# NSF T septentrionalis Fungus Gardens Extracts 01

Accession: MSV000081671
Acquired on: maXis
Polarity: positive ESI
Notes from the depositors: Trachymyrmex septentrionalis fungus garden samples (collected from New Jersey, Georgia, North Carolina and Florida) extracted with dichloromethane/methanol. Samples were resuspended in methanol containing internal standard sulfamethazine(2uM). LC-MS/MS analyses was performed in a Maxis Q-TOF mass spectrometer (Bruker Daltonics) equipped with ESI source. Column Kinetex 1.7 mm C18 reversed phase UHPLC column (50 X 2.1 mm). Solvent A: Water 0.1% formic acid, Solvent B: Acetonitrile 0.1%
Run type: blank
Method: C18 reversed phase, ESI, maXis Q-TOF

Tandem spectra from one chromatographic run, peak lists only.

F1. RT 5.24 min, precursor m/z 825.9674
        Mass        Abund
    246.9830           10
    324.9691           11
    340.8419           10
    354.9201           14
    445.0533           11
    508.3640           12
    547.1552           11
    822.0035           22
    823.0104           21
    825.9708          100

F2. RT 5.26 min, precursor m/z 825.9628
        Mass        Abund
    241.9419           11
    291.2292           10
    300.9307           10
    301.9235            9
    673.5611           12
    693.9175           10
    697.0906           12
    792.2354           10
    822.0096           20
    825.9669          100

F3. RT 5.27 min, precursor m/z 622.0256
        Mass        Abund
    283.0899           13
    382.9690           13
    449.5148           14
    452.7985           16
    476.2385           18
    495.1182           15
    502.2271           13
    540.0077           42
    544.4007           16
    622.0298          100

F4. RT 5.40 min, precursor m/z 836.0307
        Mass        Abund
    314.0694           12
    382.4359           12
    576.3210           13
    589.7693           12
    675.9771           21
    687.9771           11
    691.9491           14
    808.0078          100
    809.0023           18
    836.0281           62

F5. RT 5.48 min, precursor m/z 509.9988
        Mass        Abund
    280.0381           47
    290.8589           50
    312.9786           42
    348.0071           41
    386.4762           76
    395.4788          100
    424.4747           78
    433.4768           80
    442.4969           45
    502.1169           47

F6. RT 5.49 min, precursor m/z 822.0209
        Mass        Abund
    279.8932           22
    298.9261           18
    353.1167           21
    402.8363           21
    479.0599           23
    488.8623           22
    580.7564           25
    598.1251           18
    605.0350           19
    822.0197          100

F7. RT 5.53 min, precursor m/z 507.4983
        Mass        Abund
    260.0271           71
    339.2138          100
    357.2300           69
    374.8601           68
    377.0995           75
    389.9436           89
    394.2745           77
    409.0512           94
    420.9638           77
    433.9438           93

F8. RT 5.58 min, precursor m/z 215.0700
        Mass        Abund
    184.1113          100
    198.1888           92
    212.1021           62

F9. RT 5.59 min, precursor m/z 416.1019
        Mass        Abund
    272.9787           20
    294.0947           20
    310.0721           18
    316.0837           55
    328.0841           34
    334.0932           31
    346.1055           21
    398.0901           66
    399.0897           34
    416.1027          100

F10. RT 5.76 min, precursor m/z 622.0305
        Mass        Abund
    173.0929           12
    287.9472           11
    290.9326           14
    297.1180           11
    334.9431           10
    476.7649           13
    488.9423           11
    564.7484           14
    603.0730           13
    622.0311          100

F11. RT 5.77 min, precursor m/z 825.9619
        Mass        Abund
    190.9240           16
    415.1084           14
    440.0975           17
    459.8787           17
    577.9774           15
    605.0258           19
    705.0213           15
    806.9686           18
    822.0049           32
    825.9710          100

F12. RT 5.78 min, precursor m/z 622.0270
        Mass        Abund
    233.1237           43
    258.9661           44
    336.9301           39
    477.9869           46
    533.0562           48
    537.7350           43
    540.0034          100
    541.2684           40
    575.2858           39
    577.0630           35

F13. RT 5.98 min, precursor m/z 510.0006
        Mass        Abund
    236.9578           51
    245.9326           57
    360.0485           50
    406.4846           58
    424.9787           53
    433.4807           92
    433.9807           49
    434.9396           65
    442.4997          100
    451.4915           71

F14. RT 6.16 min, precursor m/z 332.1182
        Mass        Abund
    207.0316           23
    223.0631           37
    224.0642            6
    225.0428          100
    226.0429           16
    227.0222           15
    228.0245            6
    281.0511           16
    299.0615           34
    300.0606           14

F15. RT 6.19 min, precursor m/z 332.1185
        Mass        Abund
    207.0344           11
    223.0622           33
    225.0415          100
    226.0415           29
    227.0219           24
    281.0523           10
    283.0294            9
    299.0614           30
    300.0641            7
    301.0557            5

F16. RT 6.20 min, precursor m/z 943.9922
        Mass        Abund
    278.8980           15
    442.4683           12
    480.4836           19
    663.8451           11
    760.0870           12
    783.7968           12
    842.4286           17
    853.1868           13
    886.0791           14
    943.9968          100

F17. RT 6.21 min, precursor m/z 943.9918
        Mass        Abund
    259.9911            8
    334.7775            9
    388.4774           10
    616.9571            6
    644.0318            8
    650.8072           10
    794.8655            6
    886.3267            8
    941.5413            7
    943.9947          100

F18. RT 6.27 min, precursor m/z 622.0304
        Mass        Abund
    291.1879           12
    440.8956           11
    446.2283           10
    484.5191           15
    500.7417           18
    523.0324           10
    540.0054           23
    541.0002           14
    558.0112           21
    622.0297          100

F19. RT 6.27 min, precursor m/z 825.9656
        Mass        Abund
    208.0085           12
    253.0091           11
    427.0657           13
    670.1732           11
    720.9556           11
    727.3344           14
    808.5765           12
    822.0152           31
    823.0234           12
    825.9664          100

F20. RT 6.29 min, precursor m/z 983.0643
        Mass        Abund
    231.9623           17
    309.2109           17
    320.0941           17
    571.6684           21
    652.6092           16
    807.0072           19
    842.1030           18
    901.3876           20
    922.0037          100
    923.0133           61

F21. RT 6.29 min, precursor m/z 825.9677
        Mass        Abund
    285.1397           13
    503.0101           13
    598.2194           18
    634.9563           14
    656.8564           12
    727.1849           18
    785.3826           14
    822.0443           23
    822.9956           12
    825.9647          100

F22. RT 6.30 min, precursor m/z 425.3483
        Mass        Abund
    203.1309           13
    251.2342           10
    282.2048           12
    293.0860           12
    347.0963           12
    365.3096           15
    366.2844           10
    371.2886           11
    407.3367           10
    425.3512          100

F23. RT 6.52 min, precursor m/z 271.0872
        Mass        Abund
    183.1169            7
    194.8605            6
    225.0384           11
    243.0903           14
    254.2488           15
    271.0858          100

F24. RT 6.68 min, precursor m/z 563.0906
        Mass        Abund
    241.1128           12
    272.9687           11
    304.9625           11
    358.0645           11
    388.8845           12
    392.8126           11
    401.9888           16
    418.0380           12
    422.7973           13
    563.0905          100

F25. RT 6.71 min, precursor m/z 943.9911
        Mass        Abund
    346.1885           14
    361.1757           15
    400.2446           13
    451.1745           15
    489.4936           16
    507.4840           11
    554.9941           11
    829.0789           13
    845.9317           15
    943.9863          100

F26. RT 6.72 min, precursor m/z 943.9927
        Mass        Abund
    305.2197            7
    365.9626            7
    436.8601            7
    462.5006           14
    507.5002            7
    511.8656            8
    567.3308            8
    682.6321           11
    691.5397            7
    943.9802          100

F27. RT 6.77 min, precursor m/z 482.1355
        Mass        Abund
    225.0444           97
    226.0425           52
    227.0266           40
    281.0486           52
    282.0472           20
    299.0635          100
    300.0625           28
    322.8475           20
    325.9968           21
    341.0100           21

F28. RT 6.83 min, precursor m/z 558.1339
        Mass        Abund
    225.0381           28
    229.0192           30
    281.0508           38
    285.0105           35
    300.0624           34
    341.0205           51
    355.0748           28
    357.0501           33
    359.0314          100
    360.0269           29

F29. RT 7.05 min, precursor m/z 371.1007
        Mass        Abund
    250.9803           17
    266.9980           56
    268.9807           40
    283.0355           17
    285.0062          100
    287.0071           22
    299.0617           49
    303.0166           21
    345.0065           18
    358.0486           19

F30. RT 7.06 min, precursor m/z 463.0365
        Mass        Abund
    205.0083           17
    241.0247           26
    279.0225           22
    297.0257           22
    315.0387           71
    377.2528           17
    427.0520           44
    428.0487           22
    429.0435           18
    445.0696          100

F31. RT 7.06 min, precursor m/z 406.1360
        Mass        Abund
    207.0336           21
    223.0642           39
    224.0633            8
    225.0420          100
    226.0425           14
    227.0243           10
    281.0486           11
    299.0599           45
    300.0626           13
    301.0598            7

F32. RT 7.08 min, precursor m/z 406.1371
        Mass        Abund
    207.0307           16
    223.0638           46
    225.0430          100
    226.0425           10
    227.0225           12
    265.0185            8
    281.0489           13
    282.0479            9
    299.0616           28
    300.0611           11

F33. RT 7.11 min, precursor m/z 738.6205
        Mass        Abund
    187.1455            8
    236.1479           10
    306.0298            9
    387.0298            8
    456.3725            8
    474.3796           18
    475.3707            9
    734.8222            9
    736.6089           26
    738.6252          100

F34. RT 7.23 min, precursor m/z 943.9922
        Mass        Abund
    254.8329            8
    305.2091            9
    369.2237            6
    480.4722            8
    524.0884            9
    540.5923            6
    542.3116            7
    682.6422           19
    886.4316            8
    943.9923          100

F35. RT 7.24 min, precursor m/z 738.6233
        Mass        Abund
    209.1288           18
    222.8782           17
    412.3711           17
    474.3810           25
    498.3817           18
    500.4073           24
    515.8492           17
    736.5923           38
    736.6212           36
    738.6184          100

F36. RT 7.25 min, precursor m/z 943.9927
        Mass        Abund
    243.0490           15
    281.2561           14
    311.9879           12
    425.4750           11
    528.8592           14
    586.9402           11
    682.6317           34
    683.6177           12
    845.9885           16
    943.9938          100

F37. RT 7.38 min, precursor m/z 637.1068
        Mass        Abund
    303.0324            5
    327.0010            8
    330.0428            5
    333.0285            5
    355.0694            5
    359.0269            6
    418.0225            7
    518.8199            5
    621.1830            6
    637.1064          100

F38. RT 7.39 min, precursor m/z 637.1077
        Mass        Abund
    184.0769            5
    223.0682            4
    239.0881            6
    287.0182            5
    361.0265            4
    416.0382            4
    417.0345            5
    433.1432            5
    486.2950            4
    637.1076          100

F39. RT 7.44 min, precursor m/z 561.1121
        Mass        Abund
    222.8762            8
    225.0495            8
    250.8062           11
    283.0489            8
    286.9312           11
    299.0742           10
    314.9519           11
    359.0719           11
    477.1043            8
    561.1106          100

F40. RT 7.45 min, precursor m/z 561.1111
        Mass        Abund
    207.0336            6
    225.0562           11
    229.0230            8
    299.0638            7
    300.0610           14
    301.0577           11
    343.0218            7
    429.0043            8
    537.4849            7
    561.1073          100

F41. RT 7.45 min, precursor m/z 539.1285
        Mass        Abund
    225.0448           42
    227.0167           15
    281.0597           15
    282.0516           15
    285.0058           18
    299.0619          100
    300.0587           17
    355.0693           44
    356.0661           17
    357.0639           16

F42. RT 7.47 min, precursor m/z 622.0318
        Mass        Abund
    338.7632           10
    340.2159           11
    481.4341           15
    503.1568           17
    540.0016           11
    558.0056           10
    561.0604           11
    563.4094            8
    606.2603            9
    622.0291          100

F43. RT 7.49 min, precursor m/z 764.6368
        Mass        Abund
    209.1092           16
    313.2697           17
    423.3550           16
    425.8310           16
    451.2031           19
    500.3871           29
    502.4121           18
    575.0347           22
    674.5449           15
    764.6418          100

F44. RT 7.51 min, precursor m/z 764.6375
        Mass        Abund
    236.1586           18
    300.9116           10
    305.0905           14
    338.2730           12
    402.8352           16
    502.4183           13
    542.4554           11
    609.9150           11
    687.1602           10
    764.6379          100

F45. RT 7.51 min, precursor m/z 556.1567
        Mass        Abund
    223.0657           58
    225.0429           33
    226.0406           51
    281.0500           36
    285.0065           49
    287.0150           26
    299.0600           80
    355.0706          100
    356.0702           67
    359.0302           26

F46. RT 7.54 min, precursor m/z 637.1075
        Mass        Abund
    224.0719            3
    266.9990            3
    287.0118            4
    301.0614            3
    345.0173            3
    357.0610            4
    361.0293            7
    362.0316            4
    417.0292            4
    637.1066          100

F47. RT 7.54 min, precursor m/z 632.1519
        Mass        Abund
    223.0620           45
    224.0652           33
    227.0179           39
    285.0056           49
    341.0178           61
    343.0059           36
    355.0707           40
    359.0320           87
    360.0310           50
    415.0377          100

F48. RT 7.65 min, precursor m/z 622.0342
        Mass        Abund
    269.0806           10
    330.9695           15
    352.9434           12
    356.2260           11
    399.3123           13
    477.9862           10
    526.8809           10
    536.3174           10
    540.0152           18
    622.0280          100

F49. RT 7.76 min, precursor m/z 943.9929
        Mass        Abund
    290.9926           17
    505.3476           14
    524.2300           13
    528.1260           13
    593.3892           14
    665.6309           15
    682.6377           45
    683.6405           31
    684.6283           17
    943.9881          100

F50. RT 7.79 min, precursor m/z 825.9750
        Mass        Abund
    262.2516           14
    339.2931           18
    420.6670           12
    490.8511           12
    550.4813           15
    573.4759           13
    603.9661           12
    613.3657           18
    822.0534           12
    825.9688          100

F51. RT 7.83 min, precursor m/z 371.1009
        Mass        Abund
    267.0015           61
    267.9937           21
    268.9792           55
    270.9786           31
    281.0461           17
    285.0116          100
    299.0614           64
    299.0934           17
    300.0619           23
    332.2100           18

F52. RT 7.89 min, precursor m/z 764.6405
        Mass        Abund
    185.9893            9
    302.8718            9
    373.1129            9
    484.4072           10
    498.3780           11
    502.4058           49
    503.4044           18
    577.5267           11
    626.4170           12
    764.6378          100

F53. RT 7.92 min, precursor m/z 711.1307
        Mass        Abund
    297.1304           20
    418.0482           14
    447.3672           13
    476.3126           17
    481.0173           13
    582.9922           15
    707.3933           27
    708.4069           36
    709.4014           18
    711.1216          100

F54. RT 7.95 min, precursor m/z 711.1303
        Mass        Abund
    184.0761           15
    401.0133           17
    413.2744           13
    417.0309           29
    593.2469           15
    693.7621           13
    707.4019           48
    708.4059           23
    709.4130           18
    711.1270          100

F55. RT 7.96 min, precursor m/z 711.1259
        Mass        Abund
    257.1249           22
    305.1331           24
    355.0676           20
    409.2935           25
    435.1428           26
    475.3789           37
    505.0252           25
    707.3922           47
    709.4294           21
    711.1288          100

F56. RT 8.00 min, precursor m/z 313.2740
        Mass        Abund
    225.0460           52
    227.0212           25
    265.0192           47
    267.0001           69
    268.9872           23
    281.0495           24
    283.0305          100
    284.0317           31
    299.0612           67
    300.0610           25

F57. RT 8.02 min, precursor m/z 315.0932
        Mass        Abund
    225.0416           54
    248.9865           34
    265.0194           63
    266.0204           22
    266.9981           83
    281.0486           25
    283.0290          100
    284.0305           46
    299.0617           67
    300.0611           18

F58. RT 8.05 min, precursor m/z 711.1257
        Mass        Abund
    343.0236            4
    359.0339            4
    361.0298            4
    403.9842            3
    417.0316            3
    417.0561            4
    431.0942            3
    445.2175            3
    489.0590            4
    711.1255          100

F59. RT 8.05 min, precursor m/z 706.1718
        Mass        Abund
    223.0616           34
    266.9988           35
    285.0098           77
    341.0156           40
    355.0676           57
    356.0662           26
    359.0263          100
    415.0354           50
    416.0348           62
    418.9885           38

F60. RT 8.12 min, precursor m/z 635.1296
        Mass        Abund
    223.0628            8
    225.0489           10
    227.0435           12
    268.9991            8
    299.0616           18
    355.0713           21
    356.0721            9
    357.0616           12
    413.0745            8
    635.1331          100

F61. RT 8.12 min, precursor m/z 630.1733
        Mass        Abund
    223.0633           44
    225.0437           26
    266.9971           10
    281.0524           15
    299.0613           52
    300.0643           18
    355.0684          100
    356.0719           14
    373.0799           12
    429.0895           10

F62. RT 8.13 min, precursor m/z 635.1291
        Mass        Abund
    225.0604            4
    285.0023            6
    299.0574            5
    300.0634            5
    302.0649            7
    355.0732            7
    356.0761            6
    357.0722            8
    358.0842            4
    635.1273          100

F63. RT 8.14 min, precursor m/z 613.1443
        Mass        Abund
    225.0468           72
    281.0476           31
    282.0551           26
    285.0135           42
    299.0641           76
    355.0675          100
    356.0710           51
    357.0749           28
    359.0338           23
    429.0872           36

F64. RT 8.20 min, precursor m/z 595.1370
        Mass        Abund
    207.0271           23
    225.0403           58
    226.0444           23
    268.9793           24
    281.0527           36
    283.0350           29
    299.0625          100
    301.0575           31
    355.0691           39
    356.0763           24

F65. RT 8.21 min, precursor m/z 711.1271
        Mass        Abund
    342.0165            6
    356.0638            5
    359.0342            7
    360.0364            3
    361.0315            5
    416.0361            6
    418.0376            5
    693.1107            3
    695.1176            3
    711.1292          100

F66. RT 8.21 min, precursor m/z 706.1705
        Mass        Abund
    285.0108           67
    299.0580           46
    341.0138           47
    344.9835           45
    355.0694           68
    356.0713           58
    359.0253           93
    415.0357          100
    416.0348           34
    418.9954           34

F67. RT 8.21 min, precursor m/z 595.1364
        Mass        Abund
    207.0379           13
    223.0658           37
    224.0614           17
    225.0417           21
    281.0482           16
    283.0297           13
    299.0612          100
    300.0624           40
    355.0683           54
    357.0717           14

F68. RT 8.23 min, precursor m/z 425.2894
        Mass        Abund
    203.0490            6
    248.9419           12
    425.2852          100

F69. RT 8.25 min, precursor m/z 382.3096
        Mass        Abund
    213.1260           13
    226.1698           11
    265.1265            8
    274.0060            8
    300.2345           28
    301.2369           19
    307.2587            6
    348.2954           11
    382.3051          100

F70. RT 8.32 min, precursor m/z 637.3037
        Mass        Abund
    277.1470           21
    337.0247           49
    393.0864           69
    469.1208           32
    504.3162           19
    525.1982           28
    526.1740           18
    581.2474          100
    582.2372           40
    635.1307           78

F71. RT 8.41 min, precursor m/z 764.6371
        Mass        Abund
    184.0718           10
    236.1431           10
    498.3829            6
    500.3928           12
    502.4063           30
    503.4164            7
    548.6096            6
    673.5519            7
    761.5977           11
    764.6413          100

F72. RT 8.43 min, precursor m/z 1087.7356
        Mass        Abund
    235.2020           10
    422.1056           18
    536.4810           13
    537.3253           10
    537.4926           30
    552.4990           10
    666.6368          100
    667.6409           40
    683.3516           10
    787.1551           11

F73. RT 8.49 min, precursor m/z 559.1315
        Mass        Abund
    223.0647           11
    224.0654           10
    225.0425           21
    227.0381            9
    283.0461           10
    299.0620           13
    301.0577           20
    357.0700           35
    358.0694            9
    559.1320          100

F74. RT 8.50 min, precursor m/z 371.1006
        Mass        Abund
    266.9999           48
    267.9959           10
    268.9782           31
    269.9767            9
    281.0497           15
    285.0099          100
    286.0107           19
    299.0611           45
    303.0177           20
    304.0246            7

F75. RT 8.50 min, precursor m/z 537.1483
        Mass        Abund
    223.0634           52
    225.0430           64
    266.9990           40
    281.0507           22
    285.0089           86
    286.0098           21
    299.0610           75
    300.0617           22
    355.0694          100
    356.0696           29

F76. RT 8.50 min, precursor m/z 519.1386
        Mass        Abund
    225.0413           18
    239.0933           16
    281.0504           75
    283.0325           10
    299.0620          100
    300.0617           27
    301.0627           17
    326.9662           26
    344.9738           27
    359.0284           17

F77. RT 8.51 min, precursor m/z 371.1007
        Mass        Abund
    266.9992           62
    267.9989           10
    268.9789           37
    281.0511           16
    285.0081          100
    286.0112           23
    287.0060           13
    299.0612           52
    300.0619           13
    303.0201           18

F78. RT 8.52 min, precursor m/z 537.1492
        Mass        Abund
    223.0639           40
    225.0418           59
    266.9983           38
    281.0509           24
    285.0092           93
    286.0103           24
    299.0605           72
    300.0607           21
    355.0695          100
    356.0693           34

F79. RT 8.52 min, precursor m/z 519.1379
        Mass        Abund
    226.0420           17
    281.0505           34
    283.0251           12
    283.0453           11
    299.0614          100
    300.0602           30
    301.0623           19
    326.9652           22
    344.9806           28
    345.9757           10

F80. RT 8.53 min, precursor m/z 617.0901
        Mass        Abund
    219.1116           10
    249.1316           11
    301.0692           10
    344.9773           12
    397.2826           12
    559.1335          100
    560.1329           52
    561.1306           44
    563.1219           13
    614.5286           13

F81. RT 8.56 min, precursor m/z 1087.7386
        Mass        Abund
    299.2594           10
    311.2534           10
    422.0976           16
    523.4705           11
    524.4800           13
    536.1651           10
    666.6393          100
    667.6409           59
    668.6460           19
   1087.7271           12

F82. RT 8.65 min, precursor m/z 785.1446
        Mass        Abund
    184.0731          100
    185.0776            6
    207.9929            3
    299.0561            4
    355.0685            5
    357.0631            3
    359.0234            6
    699.5736            3
    785.1391           29

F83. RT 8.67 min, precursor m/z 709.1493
        Mass        Abund
    227.0385            9
    279.1429            9
    281.0556            7
    297.0735            9
    298.1568            8
    395.2663            9
    396.8654            7
    474.3757           16
    622.0122            8
    709.1465          100

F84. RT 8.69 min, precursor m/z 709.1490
        Mass        Abund
    210.1844           18
    258.9988           15
    281.0519           21
    299.0614           17
    300.0584           17
    351.2845           17
    361.9744           19
    367.2748           16
    542.0847           15
    709.1494          100

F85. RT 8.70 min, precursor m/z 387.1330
        Mass        Abund
    225.0415            4
    265.0188           14
    267.0046            5
    281.0520           24
    282.0506           13
    283.0308           24
    284.0349            4
    299.0620          100
    300.0646           27
    301.0593           11

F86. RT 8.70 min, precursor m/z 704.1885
        Mass        Abund
    223.0657           59
    225.0424           62
    281.0512           51
    285.0071           35
    299.0623          100
    355.0682           85
    356.0737           89
    357.0733           28
    359.0302           28
    429.0974           27

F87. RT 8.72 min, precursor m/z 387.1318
        Mass        Abund
    225.0427           13
    265.0168            7
    266.9982           11
    281.0514           37
    283.0297           19
    284.0295            8
    285.0258            6
    299.0615          100
    300.0610           21
    301.0563           14

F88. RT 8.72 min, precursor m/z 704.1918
        Mass        Abund
    223.0643           38
    281.0495           19
    299.0621           69
    300.0628           20
    355.0686          100
    356.0692           34
    357.0665           22
    359.0289           45
    429.0899           32
    430.0868           18

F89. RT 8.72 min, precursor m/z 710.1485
        Mass        Abund
    223.0647            8
    225.0385            5
    226.0446            5
    301.0557            6
    355.0728            5
    356.0683           11
    357.0700           12
    358.0641            7
    474.3832            6
    710.1465          100

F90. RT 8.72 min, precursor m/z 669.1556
        Mass        Abund
    223.0667           20
    225.0377           31
    281.0502           28
    285.0109           71
    299.0617           81
    300.0598           21
    355.0698          100
    356.0757           32
    359.0224           17
    373.0754           18

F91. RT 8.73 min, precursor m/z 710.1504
        Mass        Abund
    223.0627            8
    224.0629            6
    283.0487            4
    299.0579            4
    300.0579            8
    342.0194            4
    355.0616            5
    356.0721            8
    707.1628            4
    710.1497          100

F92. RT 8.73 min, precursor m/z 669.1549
        Mass        Abund
    174.0987           13
    223.0630           31
    225.0434           39
    281.0489           27
    285.0090           50
    299.0608           57
    300.0589           15
    355.0688          100
    356.0646           55
    371.0985           20

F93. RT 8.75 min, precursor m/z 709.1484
        Mass        Abund
    225.0441            8
    227.0423            7
    299.0608            9
    301.0680            6
    355.0686           10
    356.0710            7
    357.0677            6
    430.0999            7
    474.3818            8
    709.1459          100

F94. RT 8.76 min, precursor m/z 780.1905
        Mass        Abund
    184.0737           37
    223.0650           48
    299.0587           36
    341.0187           27
    355.0684           55
    357.0495           40
    359.0271          100
    360.0333           31
    415.0380           77
    417.0344           26

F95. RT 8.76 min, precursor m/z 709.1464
        Mass        Abund
    207.0363           16
    223.0598           19
    299.0602           37
    300.0600           20
    301.0605           29
    355.0690           23
    356.0731           27
    360.0693           18
    662.4216           15
    709.1466          100

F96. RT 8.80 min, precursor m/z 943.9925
        Mass        Abund
    270.2944           19
    280.2610           33
    359.2949           14
    400.2311           16
    623.4136           16
    682.6262          100
    682.6739           27
    683.6378           37
    684.6456           17
    943.9813           25

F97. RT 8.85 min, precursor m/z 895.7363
        Mass        Abund
    295.6873           17
    563.0771           12
    604.0306           13
    633.1860           16
    635.6661           12
    641.3365           14
    673.5413           13
    807.9883           17
    892.7532           14
    895.7298          100

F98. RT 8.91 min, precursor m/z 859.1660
        Mass        Abund
    193.1983           17
    239.0920           17
    257.1990           15
    263.2426           16
    299.0685           18
    355.8482           15
    416.0481           20
    513.3235           18
    855.7297           21
    859.1590          100

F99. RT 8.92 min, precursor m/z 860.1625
        Mass        Abund
    184.0751           16
    290.2134           16
    314.2664           16
    353.3185           19
    357.0551           18
    444.6623           16
    513.0471           19
    579.5201           17
    657.0941           19
    860.1656          100

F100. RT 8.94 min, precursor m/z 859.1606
        Mass        Abund
    239.2370           16
    298.2718           17
    314.2873           14
    355.0665           16
    402.9819           18
    430.6867           16
    578.5110           18
    607.4794           16
    808.0368           14
    859.1639          100
